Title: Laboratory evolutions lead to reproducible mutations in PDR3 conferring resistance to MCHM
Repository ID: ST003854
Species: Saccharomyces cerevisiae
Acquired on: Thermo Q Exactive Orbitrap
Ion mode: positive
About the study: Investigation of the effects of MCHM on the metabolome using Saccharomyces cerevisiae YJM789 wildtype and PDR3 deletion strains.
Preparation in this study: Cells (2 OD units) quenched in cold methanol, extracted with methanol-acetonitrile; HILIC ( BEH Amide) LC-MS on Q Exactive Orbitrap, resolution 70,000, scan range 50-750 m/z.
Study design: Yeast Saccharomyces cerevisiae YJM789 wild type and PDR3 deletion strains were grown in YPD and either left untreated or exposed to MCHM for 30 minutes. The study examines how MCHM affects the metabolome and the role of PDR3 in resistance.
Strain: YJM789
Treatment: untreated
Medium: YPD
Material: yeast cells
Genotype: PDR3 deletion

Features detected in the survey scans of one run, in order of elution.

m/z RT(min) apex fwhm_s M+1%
205.515 3.27 4.3e5 5 -
260.011 3.27 4.3e5 14 -
201.645 3.27 4.2e5 8 -
177.091 3.27 4.1e5 11 -
126.543 3.27 3.8e5 6 -
184.003 3.27 3.3e5 7 -
256.645 3.27 3.3e5 5 -
376.532 3.27 3.3e5 4 91
116.002 3.27 3.3e5 7 -
109.042 3.27 3.3e5 6 -
211.479 3.27 3.3e5 3 -
79.516 3.27 3.1e5 4 -
212.033 3.27 3.1e5 8 -
214.918 3.27 2.9e5 5 -
129.979 3.27 2.9e5 10 -
198.491 3.27 2.8e5 20 -
231.992 3.27 2.8e5 3 -
225.030 3.27 2.5e5 13 -
174.002 3.27 2.3e5 5 -
213.019 3.27 2.2e5 5 -
301.951 3.27 1.6e5 21 -
129.103 3.27 1.5e5 26 -
218.985 3.29 2.4e6 15 -
120.543 3.29 1.4e6 9 -
163.491 3.29 7.9e5 9 -
384.537 3.29 7.1e5 6 48
143.011 3.29 6.3e5 7 -
120.045 3.29 5.3e5 6 -
259.171 3.29 5.1e5 7 -
576.302 3.29 4.7e5 4 -
103.533 3.29 4.3e5 7 -
260.925 3.29 4.3e5 10 -
118.047 3.29 4.2e5 6 -
191.089 3.29 4.0e5 9 -
109.035 3.29 3.8e5 6 -
125.046 3.29 3.6e5 8 -
167.506 3.29 3.4e5 7 -
260.675 3.29 3.0e5 9 -
123.548 3.29 2.8e5 10 -
181.040 3.29 2.5e5 11 -
227.643 3.29 2.5e5 6 -
156.578 3.29 2.4e5 6 -
80.989 3.29 2.2e5 6 -
217.105 3.29 1.6e5 6 -
436.715 3.30 1.1e6 5 35
121.040 3.30 9.3e5 9 -
304.128 3.30 6.5e5 6 -
193.974 3.30 4.0e5 41 -
70.511 3.30 4.0e5 6 -
185.104 3.30 3.9e5 6 -
131.553 3.30 3.8e5 6 -
200.985 3.30 3.6e5 22 -
176.516 3.30 3.6e5 8 -
495.912 3.30 3.3e5 7 92
366.212 3.30 3.2e5 5 -
381.672 3.30 2.8e5 3 -
231.971 3.30 2.8e5 8 -
109.532 3.30 2.7e5 11 -
142.034 3.30 2.4e5 5 -
170.576 3.30 2.1e5 13 -
246.659 3.30 2.1e5 16 -
462.569 3.31 6.0e5 3 -
297.476 3.31 5.2e5 3 47
132.552 3.31 5.2e5 10 -
171.101 3.31 4.7e5 4 -
387.187 3.31 2.7e5 4 -
219.779 3.31 2.3e5 4 -
348.933 3.31 2.0e5 5 -
310.155 3.33 1.3e6 5 32
353.193 3.33 1.1e6 4 59
390.173 3.33 6.9e5 4 -
187.642 3.33 6.4e5 6 -
739.359 3.33 5.5e5 4 118
171.553 3.33 5.1e5 8 -
464.728 3.33 4.3e5 6 -
162.547 3.33 3.6e5 10 -
564.508 3.33 3.2e5 4 -
132.066 3.33 2.9e5 7 -
111.056 3.33 2.6e5 17 -
221.114 3.33 2.2e5 6 -
564.757 3.33 2.2e5 3 -
111.034 3.33 2.2e5 8 -
178.991 3.33 1.9e5 26 -
743.247 3.33 1.7e5 7 -
568.618 3.34 4.5e5 3 -
350.691 3.34 4.1e5 3 -
209.624 3.34 2.0e5 3 -
496.774 3.35 1.7e6 5 52
331.518 3.35 1.3e6 5 61
730.015 3.35 5.6e5 3 128
419.883 3.35 5.6e5 4 75
453.554 3.35 3.5e5 4 -
184.486 3.35 2.3e5 12 -
329.834 3.37 1.9e6 4 56
357.513 3.37 1.4e6 5 47
102.038 3.37 9.4e5 14 -
358.525 3.37 8.9e5 4 52
162.437 3.37 8.3e5 5 -
315.486 3.37 7.5e5 5 47
494.247 3.37 4.1e5 4 -
480.908 3.37 3.8e5 3 93
222.463 3.37 3.5e5 3 -
557.500 3.37 3.4e5 3 -
535.766 3.37 2.9e5 3 -
195.621 3.37 2.8e5 6 -
326.487 3.37 2.7e5 4 -
102.040 3.37 2.0e5 6 -
242.617 3.38 2.0e6 5 23
328.174 3.38 1.4e6 4 39
244.133 3.38 1.3e6 5 30
166.114 3.38 1.1e6 4 -
365.696 3.38 7.3e5 4 -
473.237 3.38 6.8e5 4 67
491.758 3.38 4.0e5 4 -
462.874 3.38 3.0e5 9 -
153.501 3.38 2.8e5 36 -
492.571 3.38 2.5e5 4 130
83.072 3.38 2.3e5 26 -
179.098 3.38 2.3e5 6 -
229.148 3.38 2.0e5 3 -
454.228 3.38 1.9e5 6 -
225.016 3.38 1.8e5 39 -
152.111 3.39 2.0e6 6 13
129.595 3.39 6.3e5 5 -
259.146 3.39 5.9e5 4 -
245.143 3.39 4.4e5 4 -
138.610 3.39 3.2e5 4 -
275.208 3.39 2.8e5 5 -
202.635 3.39 2.6e5 6 -
230.635 3.39 2.1e5 5 -
228.614 3.39 1.3e5 4 -
306.155 3.41 5.3e5 4 -
449.542 3.41 3.3e5 4 -
235.627 3.41 3.3e5 5 -
173.100 3.41 1.7e5 3 -
193.504 3.41 1.3e5 6 -
61.049 3.41 1.3e5 6 -
393.917 3.41 1.2e5 13 -
216.632 3.42 7.3e5 5 -
202.629 3.42 5.9e5 5 -
173.627 3.42 5.4e5 5 -
207.111 3.42 3.8e5 5 -
362.844 3.42 3.5e5 3 -
187.630 3.42 3.5e5 5 -
478.568 3.42 1.8e5 3 -
322.150 3.43 5.1e5 3 43
272.664 3.43 3.7e5 3 -
90.009 3.43 3.3e5 13 -
182.112 3.43 3.0e5 5 -
188.632 3.43 2.6e5 6 -
300.159 3.43 2.5e5 3 -
180.622 3.43 2.1e5 5 -
193.114 3.43 2.0e5 5 -
223.135 3.43 1.6e5 6 -
115.558 3.43 1.3e5 10 -
408.188 3.45 5.8e5 5 -
246.133 3.45 2.7e5 6 -
260.124 3.45 2.4e5 6 -
181.624 3.45 2.0e5 6 -
193.930 3.45 1.3e5 33 -
110.009 3.45 1.2e5 14 -
236.957 3.45 1.0e5 10 -
112.536 3.45 8.4e4 6 -
91.024 3.46 1.1e6 14 -
407.937 3.46 4.9e5 6 55
206.619 3.46 2.7e5 5 -
543.581 3.46 2.5e5 6 82
195.627 3.46 1.8e5 3 -
186.432 3.46 1.8e5 3 -
201.787 3.46 1.7e5 5 -
425.215 3.46 1.3e5 14 -
114.517 3.46 1.2e5 32 -
174.088 3.46 1.1e5 34 -
94.547 3.47 6.6e5 10 -
73.533 3.47 4.9e5 31 -
377.512 3.47 3.9e5 4 43
253.141 3.47 3.8e5 5 -
407.214 3.47 2.8e5 4 -
242.125 3.47 2.6e5 4 -
173.031 3.47 1.8e5 37 -
176.014 3.47 1.5e5 34 -
119.014 3.47 1.5e5 26 -
100.012 3.47 1.4e5 26 -
195.129 3.47 1.2e5 4 -
103.132 3.47 1.1e5 8 -
156.578 3.47 1.1e5 4 -
265.112 3.47 1.0e5 17 -
85.067 3.47 9.9e4 7 -
90.508 3.49 8.4e5 12 -
102.038 3.49 5.2e5 11 -
213.614 3.49 4.1e5 5 -
326.188 3.49 2.6e5 6 -
271.812 3.49 2.4e5 4 -
334.837 3.49 2.3e5 3 -
285.168 3.49 2.2e5 6 -
261.037 3.49 1.8e5 39 -
743.187 3.49 1.6e5 6 -
259.154 3.49 1.5e5 33 -
170.985 3.49 1.3e5 9 -
115.016 3.49 1.2e5 15 -
